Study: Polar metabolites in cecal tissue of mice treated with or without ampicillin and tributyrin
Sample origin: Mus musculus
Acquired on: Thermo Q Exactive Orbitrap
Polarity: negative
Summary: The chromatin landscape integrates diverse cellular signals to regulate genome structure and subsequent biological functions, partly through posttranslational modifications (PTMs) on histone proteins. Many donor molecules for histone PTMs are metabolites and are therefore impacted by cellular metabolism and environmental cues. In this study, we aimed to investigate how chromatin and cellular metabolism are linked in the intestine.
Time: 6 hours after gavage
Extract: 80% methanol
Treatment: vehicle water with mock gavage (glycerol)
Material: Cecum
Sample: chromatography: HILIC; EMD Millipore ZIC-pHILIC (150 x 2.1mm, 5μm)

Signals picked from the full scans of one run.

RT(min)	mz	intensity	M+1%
11.64	130.984	1.1e5	-
11.64	139.051	8.1e4	-
11.64	100.004	7.1e4	-
11.64	202.072	7.1e4	-
11.64	137.024	3.1e4	-
11.67	99.009	1.6e5	-
11.67	123.902	9.1e4	-
11.67	159.077	8.3e4	-
11.67	72.999	7.6e4	-
11.67	201.113	5.6e4	-
11.67	112.999	4.2e4	-
11.67	125.900	3.2e4	-
11.70	187.072	4.5e4	-
11.70	158.082	4.1e4	-
11.70	308.116	3.0e4	-
11.74	98.025	1.4e5	-
11.74	114.989	9.4e4	14
11.74	135.032	4.2e4	-
11.77	122.976	1.1e5	-
11.77	272.959	8.3e4	28
11.77	114.020	6.4e4	-
11.77	143.916	4.8e4	-
11.77	112.015	4.4e4	-
11.77	117.056	4.3e4	-
11.77	116.935	3.6e4	-
11.77	104.036	3.5e4	-
11.77	142.026	3.3e4	-
11.80	112.023	1.9e5	-
11.80	130.984	1.8e5	-
11.80	146.961	1.6e5	-
11.80	122.025	1.4e5	-
11.80	186.114	1.2e5	-
11.80	206.046	9.6e4	-
11.80	172.098	8.4e4	-
11.80	114.936	8.3e4	-
11.80	288.936	8.0e4	16
11.80	144.030	7.4e4	-
11.80	142.051	6.3e4	-
11.80	126.020	6.1e4	-
11.80	188.093	5.6e4	-
11.80	133.051	4.5e4	-
11.80	241.083	4.4e4	-
11.80	177.040	3.7e4	-
11.80	125.900	3.6e4	-
11.83	226.966	2.1e5	-
11.83	126.031	1.7e5	5
11.83	98.025	1.4e5	-
11.83	130.051	1.2e5	-
11.83	115.040	9.4e4	-
11.83	116.929	6.1e4	-
11.83	287.088	5.8e4	-
11.83	236.005	3.5e4	-
11.83	171.078	3.5e4	-
11.83	112.017	3.4e4	-
11.83	228.963	3.0e4	-
11.83	159.982	3.0e4	-
11.83	182.013	3.0e4	-
11.86	119.035	2.2e5	5
11.86	114.031	6.8e4	-
11.86	97.005	5.8e4	-
11.86	195.045	5.3e4	-
11.86	110.025	4.2e4	-
11.86	123.009	3.2e4	-
11.90	162.056	4.8e4	-
11.90	94.995	2.8e4	-
11.90	86.000	2.8e4	-
11.93	254.015	7.8e4	-
11.93	225.024	6.1e4	-
11.93	165.034	3.8e4	-
11.93	142.026	3.0e4	-
11.96	127.015	8.9e4	-
11.96	135.032	3.2e4	-
12.00	106.041	2.6e5	-
12.00	107.036	5.9e4	-
12.03	102.020	2.1e5	-
12.03	131.071	2.9e4	-
12.06	122.976	1.4e5	-
12.06	89.941	5.5e4	-
12.07	546.254	8.2e4	25
12.09	171.066	5.2e4	-
12.09	216.099	4.3e4	-
12.13	114.936	7.2e4	-
12.13	137.987	4.6e4	-
12.13	137.024	3.6e4	-
12.16	180.067	2.4e5	-
12.16	190.094	1.5e5	-
12.16	248.054	5.5e4	-
12.16	221.067	4.6e4	-
12.16	258.081	4.3e4	-
12.19	279.010	4.9e4	-
12.19	149.995	3.0e4	-
12.22	127.015	8.3e4	-
12.22	118.966	5.4e4	-
12.26	146.961	1.4e5	-
12.29	195.998	8.4e4	-
12.29	93.046	4.9e4	-
12.29	227.077	3.6e4	-
12.32	68.996	2.8e4	-
12.35	158.046	8.2e4	-
12.35	329.103	4.6e4	22
12.35	212.988	3.0e4	-
12.39	142.999	8.4e4	-
12.39	155.046	3.5e4	-
12.39	125.900	3.0e4	-
12.39	149.995	2.9e4	-
12.42	127.015	8.6e4	-
12.42	242.944	6.5e4	-
12.42	294.953	4.8e4	-
12.42	190.054	3.6e4	-
12.45	128.960	2.0e5	-
12.45	123.902	9.3e4	-
12.45	113.989	3.4e4	-
12.49	173.093	1.2e5	6
12.49	125.900	2.9e4	-
12.52	106.041	2.9e5	-
12.52	182.046	7.2e4	-
12.52	107.036	6.7e4	-
12.52	173.057	3.8e4	-
12.52	132.057	2.8e4	-
12.55	180.973	3.1e4	-
12.58	146.961	1.2e5	-
12.65	197.013	4.3e4	-
12.68	241.108	2.0e5	14
12.68	217.108	9.3e4	11
12.68	239.077	4.7e4	-
12.69	478.187	3.2e4	24
12.71	168.034	3.8e4	-
12.71	220.983	3.5e4	-
12.71	290.088	3.3e4	-
12.81	172.958	3.3e4	-
12.84	109.041	1.9e5	7
12.84	59.014	1.5e5	-
12.84	84.020	3.8e4	-
12.84	215.033	2.9e4	-
12.88	119.035	2.2e5	-
12.88	113.024	1.5e5	6
12.88	163.061	1.4e5	-
12.88	132.030	1.2e5	-
12.88	78.959	3.8e4	-
12.88	148.052	2.9e4	-
12.88	152.002	2.8e4	-
12.91	274.177	6.2e4	-
12.91	420.145	5.4e4	-
12.91	238.994	4.1e4	-
12.91	125.900	3.2e4	-
12.91	149.995	3.1e4	-
12.91	160.062	2.9e4	-
12.94	149.046	2.3e5	7
12.94	370.088	5.4e4	-
12.95	627.194	8.6e4	20
12.95	643.166	5.1e4	22
12.95	581.187	3.7e4	20
12.97	385.113	4.1e4	-
12.97	383.114	3.7e4	-
13.00	121.030	8.7e4	-
13.00	145.062	6.9e4	-
13.00	68.014	4.0e4	-
13.01	816.308	1.7e5	32
13.01	712.257	6.1e4	25
13.01	832.303	5.0e4	35
13.01	728.229	3.2e4	22
13.03	164.039	1.8e5	-
13.03	175.072	9.9e4	-
13.03	177.041	6.2e4	-
13.03	197.022	4.3e4	-
13.06	171.006	2.4e5	-
13.06	78.959	8.8e4	-
13.06	230.020	6.2e4	-
13.06	318.096	5.6e4	-
13.06	328.097	3.7e4	-
13.06	162.041	3.4e4	-
13.06	170.053	2.9e4	-
13.07	690.274	4.6e4	24
13.07	455.153	4.4e4	15
13.09	170.021	1.8e5	-
13.09	107.036	1.7e5	-
13.09	122.025	1.4e5	-
13.09	310.126	1.1e5	-
13.09	72.999	1.1e5	-
13.09	72.993	1.1e5	-
13.09	226.049	7.6e4	-
13.09	121.052	4.4e4	-
13.09	256.096	4.3e4	-
13.09	134.036	3.9e4	-
13.09	120.057	3.7e4	-
13.09	107.025	2.9e4	-
13.09	66.010	2.9e4	-
13.09	82.030	2.8e4	-
13.10	775.338	2.1e5	29
13.12	83.025	2.0e5	-
13.12	145.052	7.6e4	-
13.12	132.057	6.8e4	-
13.12	245.043	6.7e4	-
13.12	209.067	3.9e4	-
13.12	169.008	3.2e4	-
13.12	212.023	3.2e4	-
13.12	189.041	2.8e4	-
13.13	784.151	1.5e5	31
13.13	797.320	6.6e4	30
13.13	813.294	3.3e4	30
13.16	125.018	2.1e5	-
13.16	73.000	1.0e5	-
13.16	228.081	9.4e4	-
13.16	98.007	5.7e4	-
13.16	649.305	1.6e5	24
13.16	540.217	8.8e4	19
13.16	518.235	7.3e4	17
13.16	780.374	5.8e4	28
13.16	556.191	4.8e4	21
13.16	461.151	4.1e4	24
13.19	131.059	8.0e4	-
13.19	89.038	6.8e4	-
13.19	283.030	4.6e4	-
13.19	546.216	7.3e4	20
13.19	671.289	4.6e4	22
13.19	687.260	2.9e4	21
13.22	367.105	6.2e4	-
13.22	141.980	2.9e4	-
13.22	190.072	2.9e4	-
13.25	261.132	7.8e4	-
13.25	90.045	6.9e4	-
13.25	88.067	4.0e4	-
13.26	654.341	6.8e4	27
13.26	785.411	4.3e4	32
13.26	523.271	3.8e4	-
13.26	676.324	3.4e4	24
13.26	442.168	2.9e4	17
13.29	586.096	1.7e5	20
13.29	545.255	3.9e4	19
13.31	107.036	1.6e5	-
13.31	299.087	1.0e5	-
13.31	170.997	9.2e4	-
13.31	206.031	8.4e4	-
13.31	131.035	8.1e4	-
13.31	110.036	6.7e4	-
13.31	132.057	5.8e4	-
13.31	92.026	5.3e4	-
13.31	290.088	5.0e4	-
13.31	136.052	4.9e4	-
13.31	122.036	3.7e4	-
13.31	88.988	3.7e4	-
13.31	134.036	3.7e4	-
13.31	156.067	3.6e4	-
13.31	148.052	3.5e4	-
13.31	148.033	3.5e4	-
13.31	91.030	3.1e4	-
13.31	239.115	3.0e4	-
13.31	252.066	2.8e4	-
13.32	452.140	7.8e4	14
13.35	88.004	9.3e4	-
13.35	167.013	7.3e4	-
13.35	137.987	5.7e4	-
13.35	214.024	5.7e4	-
13.35	281.062	4.3e4	-
13.35	68.014	4.0e4	-
13.35	108.020	3.9e4	-
13.35	244.042	3.6e4	-
13.35	215.040	3.4e4	-
13.35	86.000	3.1e4	-
13.35	170.082	2.8e4	-
13.35	105.990	2.8e4	-
13.35	524.285	2.8e4	25
13.38	71.014	1.9e5	-
13.38	145.014	1.9e5	-
13.38	133.014	7.8e4	-
13.38	298.114	6.1e4	-
13.38	294.993	4.5e4	-
13.38	215.093	3.4e4	-
13.38	125.900	3.2e4	-
13.41	85.030	2.0e5	-
13.41	121.030	1.6e5	8
13.41	142.999	1.4e5	-
13.41	94.981	1.2e5	-
13.41	143.035	1.1e5	-
13.41	271.102	5.9e4	-
13.41	310.078	4.8e4	-
13.41	127.999	3.7e4	-
13.41	243.062	3.6e4	-
13.41	236.005	3.4e4	-
13.41	144.030	3.3e4	-
13.41	87.045	3.3e4	-
13.41	292.067	3.2e4	-
13.41	215.033	2.8e4	-
13.41	166.018	2.8e4	-
13.44	74.025	2.4e5	-
13.44	126.031	1.4e5	-
13.44	72.009	1.3e5	-
13.44	254.015	9.2e4	-
13.44	77.029	3.2e4	-
13.44	99.045	2.8e4	-
13.48	59.014	1.7e5	-
13.48	186.038	1.3e5	-
13.48	172.958	1.2e5	-
13.48	123.902	1.1e5	-
13.48	57.034	1.1e5	-
13.48	192.023	7.1e4	-
13.48	116.929	6.4e4	-
13.48	217.047	4.7e4	-
13.48	259.091	3.5e4	-
13.48	300.039	3.1e4	-
13.51	138.020	2.4e5	7
13.51	84.991	9.7e4	-
13.51	257.043	4.3e4	-
13.51	104.007	4.2e4	-
13.51	292.016	3.1e4	-
13.51	218.963	2.9e4	-
13.54	165.040	2.4e5	-
13.54	191.056	2.0e5	11
13.54	181.029	1.1e5	-
13.54	130.984	4.0e4	-
13.54	178.072	3.9e4	-
13.54	118.966	3.6e4	-
13.54	125.900	3.5e4	-
13.60	140.919	1.8e5	-
13.60	272.944	1.7e5	-
13.60	149.045	1.5e5	-
13.60	203.093	6.8e4	-
13.60	154.018	6.6e4	-
13.60	203.017	5.5e4	-
13.60	293.049	5.5e4	-
13.60	327.057	5.1e4	-
13.60	252.884	4.3e4	-
13.60	220.007	3.9e4	-
13.60	144.078	3.3e4	-
13.60	222.050	2.8e4	-
13.60	178.815	2.8e4	-
13.64	107.036	1.9e5	-
13.64	142.917	1.8e5	-
13.64	270.946	1.5e5	11
13.64	90.010	4.8e4	-
13.64	136.052	4.5e4	-
13.64	92.026	4.4e4	-
13.64	187.109	3.4e4	-
13.64	120.057	3.3e4	-
13.64	211.001	3.0e4	-
13.64	359.157	2.9e4	-
13.67	279.053	2.0e5	-
13.67	102.957	1.3e5	-
13.67	192.988	6.1e4	-
13.67	278.056	4.5e4	-
13.67	212.021	3.3e4	-
13.67	808.120	5.1e4	31
13.70	163.073	2.1e5	-
13.70	214.783	6.2e4	-
13.70	104.954	5.0e4	-
13.70	218.778	2.8e4	-
13.73	303.058	1.9e5	13
13.73	108.013	1.5e5	-
13.73	239.004	8.1e4	-
13.73	216.781	6.8e4	-
13.73	155.066	4.4e4	-
13.73	212.786	3.6e4	-
13.73	165.971	3.3e4	-
13.77	92.928	3.0e5	-
13.77	94.925	2.0e5	-
13.77	173.082	1.8e5	9
13.77	246.947	1.4e5	-
13.77	136.892	1.1e5	-
13.77	224.980	9.0e4	-
13.77	254.882	4.6e4	-
13.80	199.805	1.4e5	-
13.80	73.000	1.3e5	-
13.80	248.945	1.2e5	-
13.80	174.041	1.1e5	-
13.80	174.829	9.5e4	-
13.80	108.902	7.6e4	-
13.80	286.912	7.1e4	-
13.80	376.136	6.3e4	-
13.80	228.009	6.1e4	-
13.80	148.950	5.2e4	-
13.80	275.054	4.6e4	-
13.80	110.899	4.6e4	-
13.80	176.826	4.2e4	-
13.80	96.922	3.9e4	-
13.80	164.927	3.4e4	-
13.80	521.122	3.7e4	26
13.83	208.986	2.5e5	10
13.83	181.966	2.1e5	-
13.83	210.932	1.8e5	-
13.83	168.018	1.6e5	-
13.83	80.975	1.6e5	-
13.83	344.146	1.4e5	-
13.83	59.014	1.4e5	-
13.83	359.048	1.0e5	-
13.83	377.086	1.0e5	-
13.83	160.842	9.9e4	-
13.83	112.988	7.9e4	-
13.83	83.014	6.6e4	-
13.83	161.009	6.2e4	-
13.83	202.998	5.4e4	-
13.83	209.934	4.9e4	-
13.83	189.004	4.6e4	-
13.83	136.863	4.3e4	-
13.83	312.908	3.6e4	-
13.83	246.057	3.4e4	-
13.83	130.957	3.4e4	-
13.83	314.018	3.3e4	-
13.83	121.052	3.0e4	-
13.83	189.077	2.9e4	-
13.83	347.084	2.9e4	-
